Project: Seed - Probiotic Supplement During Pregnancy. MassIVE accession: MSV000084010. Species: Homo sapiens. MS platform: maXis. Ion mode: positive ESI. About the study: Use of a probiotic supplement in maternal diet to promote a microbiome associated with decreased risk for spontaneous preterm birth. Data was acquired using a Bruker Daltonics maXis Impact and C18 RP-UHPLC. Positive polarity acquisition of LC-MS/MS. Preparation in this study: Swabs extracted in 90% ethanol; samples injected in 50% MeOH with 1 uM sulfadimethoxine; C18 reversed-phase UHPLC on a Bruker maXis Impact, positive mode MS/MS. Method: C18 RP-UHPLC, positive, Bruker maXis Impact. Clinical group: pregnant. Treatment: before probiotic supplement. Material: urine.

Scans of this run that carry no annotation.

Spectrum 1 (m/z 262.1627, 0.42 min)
85.0275:100 86.0317:4 99.0427:5 129.9942:6 144.1010:20 145.0481:19 156.0094:4 173.0363:7 185.0790:6 202.0145:5 262.1621:28

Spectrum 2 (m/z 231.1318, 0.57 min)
70.0648:3 84.0800:100 85.0835:8 110.0582:5 112.0186:3 126.0897:60 127.0933:5 130.0843:7 131.0886:3 139.0010:4 142.0829:12 147.1130:5 152.0679:4 164.0798:5 189.1203:6 229.1525:10

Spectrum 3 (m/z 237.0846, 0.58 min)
91.0519:4 94.0642:11 99.0068:4 104.0482:8 117.0558:5 118.0638:49 119.0662:4 120.0434:17 128.0485:3 132.0433:16 136.0739:38 137.0775:4 146.0586:100 146.0936:3 147.0617:9 148.0377:10 150.0537:7 165.0651:5 174.0532:31

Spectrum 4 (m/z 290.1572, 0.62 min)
83.0483:12 85.0275:100 101.0591:33 111.0427:71 112.0472:5 113.0587:15 116.0714:3 129.0538:21 144.1004:26 213.0740:33 231.0827:9 290.1570:33

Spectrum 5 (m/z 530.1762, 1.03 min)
144.0791:3 146.0595:16 159.0913:4 188.0703:100 189.0737:13 205.0974:17

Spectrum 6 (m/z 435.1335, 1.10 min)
129.0540:11 134.0596:22 144.0806:5 146.0607:21 159.0915:7 171.0636:9 188.0710:100 189.0741:22 205.0965:18 206.1017:8 211.0575:3 290.1480:3

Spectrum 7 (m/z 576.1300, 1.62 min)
105.0327:5 174.0231:38 180.0668:4 192.0337:43 210.0442:31 218.0125:93 219.0159:10 228.0546:11 236.0230:100 237.0272:12 254.0340:80 255.0377:9 272.0443:13 309.0910:21 327.1028:38 328.1064:8 340.0500:5 345.1126:17 353.0799:14 358.0606:6 371.0922:12 383.0821:8 397.0716:98 398.0748:22 399.0753:4 415.0817:77 416.0845:16 417.0850:5

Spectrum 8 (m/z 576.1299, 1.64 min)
105.0330:6 174.0226:37 180.0661:4 192.0331:43 193.0369:5 210.0440:28 218.0127:94 219.0151:9 228.0540:10 236.0232:99 237.0264:9 254.0336:76 255.0373:7 272.0434:12 309.0899:22 310.0935:4 327.1021:37 328.1038:6 340.0468:4 345.1126:18 353.0812:14 358.0606:6 371.0911:12 383.0812:6 397.0710:100 398.0749:19 415.0813:78 416.0839:18

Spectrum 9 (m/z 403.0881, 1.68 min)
105.0325:22 180.0393:3 223.0561:3 223.0936:7 223.1411:4 224.0290:100 225.0324:12 282.0685:5 295.1028:7 383.0801:3

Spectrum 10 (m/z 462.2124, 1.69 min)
133.0652:7 157.0634:7 159.0805:5 197.0956:13 199.1119:100 200.1145:18 202.0463:11 209.0986:6 213.1264:15 221.0801:5 225.1259:7 240.0725:5 251.1439:41 252.1459:12 268.1689:18 269.1525:32 270.1560:7 281.1000:16 282.1046:4 283.0716:5 283.1107:11 284.0609:9 285.0923:4 285.1288:8 286.1804:47 287.1838:9 333.1765:4 462.2137:24

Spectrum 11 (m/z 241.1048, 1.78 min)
95.0487:6 105.0328:100 106.0359:12 144.0802:12 155.0580:4 241.1020:9

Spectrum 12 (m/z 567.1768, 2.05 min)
129.0650:4 130.0486:15 136.0729:4 147.0775:6 188.0351:4 206.0496:5 242.0520:4 258.0230:4 259.0758:100 260.0785:13 265.1181:13 277.0847:79 283.1260:4 287.0964:19 300.1480:6 303.0724:16 304.1280:24 307.0310:4 309.0848:5 312.0677:4 321.0781:4 344.1279:14 395.1292:5 462.1657:5 479.1925:8 523.1968:4 567.1772:12

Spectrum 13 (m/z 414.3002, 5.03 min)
95.0856:26 105.0691:23 107.0858:33 109.0999:26 119.0854:46 121.1005:29 133.1009:30 135.1157:45 145.1006:31 147.1163:41 149.1323:25 158.0801:65 159.1154:28 161.1329:26 163.1129:26 173.1304:29 177.1276:34 187.1474:40 201.1636:49 211.1474:24 215.1793:38 227.1803:25 229.1590:33 243.2119:24 321.2583:70 339.2685:100 340.2724:24 414.3027:88

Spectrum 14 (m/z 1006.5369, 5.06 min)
194.0659:12 199.0215:4 255.2111:6 273.2217:12 285.2578:23 286.2614:4 301.2164:23 302.2205:5 303.2676:4 319.2271:100 320.2307:20 336.2536:13 337.2473:3 341.2083:4 512.2854:44 513.2876:11 517.2409:12

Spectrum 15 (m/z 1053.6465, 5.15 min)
142.9391:14 159.0264:10 177.0378:15 199.0230:6 237.0727:15 285.2581:100 286.2614:22 303.2709:18 369.2192:4 438.2999:12 439.3039:12 460.2802:5 537.2664:6 541.2704:7 557.3445:7 558.2494:17 559.2429:5 597.2548:6 655.2731:5

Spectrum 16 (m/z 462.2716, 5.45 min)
97.0636:5 109.1012:5 113.0246:14 141.0179:40 148.1269:5 149.0584:13 159.0305:7 163.0749:5 165.0901:10 177.1279:5 191.1068:100 192.1108:10 193.1220:6 202.0956:5 203.1065:11 205.1233:59 206.1281:12 217.1218:30 219.1404:5 231.1358:7 231.1771:5 245.1556:14 251.1983:10 257.1186:5 287.1998:55 288.2011:8 289.2051:6 375.1393:6

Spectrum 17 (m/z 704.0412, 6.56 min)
318.2387:18 319.2457:5 407.1776:7 644.0106:100 645.0090:15 646.0050:5

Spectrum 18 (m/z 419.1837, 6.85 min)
146.9832:10 285.1136:5 321.1432:20 419.1847:100

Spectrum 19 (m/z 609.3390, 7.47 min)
607.3260:35 609.3413:100

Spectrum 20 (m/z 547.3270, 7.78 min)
319.1106:29 320.1133:7 375.1715:100 376.1742:25 431.2343:28 432.2351:11 487.2966:20 509.2765:25 510.2827:5

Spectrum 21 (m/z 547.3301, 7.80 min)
263.0423:8 319.1109:29 320.1118:9 375.1713:100 376.1732:16 431.2321:40 487.2999:11 488.2650:5 509.2780:18 510.2836:7

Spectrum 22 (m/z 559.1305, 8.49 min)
357.0758:2 559.1312:100

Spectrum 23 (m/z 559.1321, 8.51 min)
559.1315:100

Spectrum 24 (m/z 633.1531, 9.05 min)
184.8889:4 357.0636:7 633.1490:100

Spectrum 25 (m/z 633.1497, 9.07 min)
73.0465:1 223.0641:1 224.0686:1 266.9987:1 281.0547:1 285.0104:1 299.0685:1 300.0622:1 301.0564:1 355.0723:1 356.0706:2 357.0687:2 361.0218:1 373.1030:1 633.1496:100

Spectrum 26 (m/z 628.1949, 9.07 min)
73.0466:11 149.0438:7 167.0564:5 207.0314:7 223.0627:46 224.0639:7 225.0425:16 266.9992:25 281.0506:26 282.0476:9 285.0112:30 286.0112:7 297.0823:7 299.0625:35 300.0663:10 301.0627:6 341.0180:10 342.0183:6 355.0710:100 356.0675:32 357.0659:16 359.0312:25 360.0341:6 371.1024:23 372.1000:8 373.0953:7 429.0888:10 445.1138:9

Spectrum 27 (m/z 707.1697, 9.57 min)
73.0469:1 223.0644:2 225.0602:1 227.0423:1 266.9991:1 268.9957:1 281.0544:1 283.0473:1 285.0117:1 286.0084:1 287.0112:1 299.0631:1 300.0718:1 301.0596:1 302.0602:1 343.0181:1 355.0693:3 356.0713:2 357.0683:4 358.0674:1 360.0302:1 361.0347:1 371.0998:1 373.1000:1 429.0846:1 431.0840:1 644.0118:1 707.1697:100

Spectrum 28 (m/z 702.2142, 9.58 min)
73.0471:7 167.0565:6 207.0335:6 223.0640:38 224.0657:7 225.0401:11 267.0004:16 267.9994:7 281.0505:21 282.0511:7 285.0104:16 286.0120:6 297.0837:9 299.0606:34 300.0651:8 301.0587:7 341.0169:17 355.0698:100 356.0692:31 357.0690:22 359.0298:37 360.0324:8 371.0994:23 372.1003:6 429.0875:20 430.0900:12 431.0922:6 644.0089:12

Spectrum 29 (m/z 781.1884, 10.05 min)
73.0466:3 147.0653:3 223.0617:7 225.0427:4 225.0598:5 267.0006:4 281.0513:5 282.0523:4 283.0495:5 285.0095:6 286.0121:3 287.0078:4 299.0629:10 300.0650:4 301.0609:5 341.0192:4 343.0152:4 355.0727:19 356.0707:14 357.0679:20 358.0681:6 359.0268:5 361.0292:6 371.1001:8 372.1023:4 373.0965:5 431.0894:4 781.1899:100

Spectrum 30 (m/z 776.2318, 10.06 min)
73.0468:8 149.0452:8 167.0538:5 223.0634:31 224.0657:7 225.0443:6 266.9982:15 281.0525:25 282.0523:8 285.0102:21 297.0840:9 299.0630:40 300.0611:9 301.0604:5 341.0189:20 342.0197:7 355.0708:100 356.0698:27 357.0679:21 359.0302:36 360.0290:8 371.1038:27 372.1023:9 373.0982:12 429.0887:22 430.0876:10 431.0878:5 445.1219:10
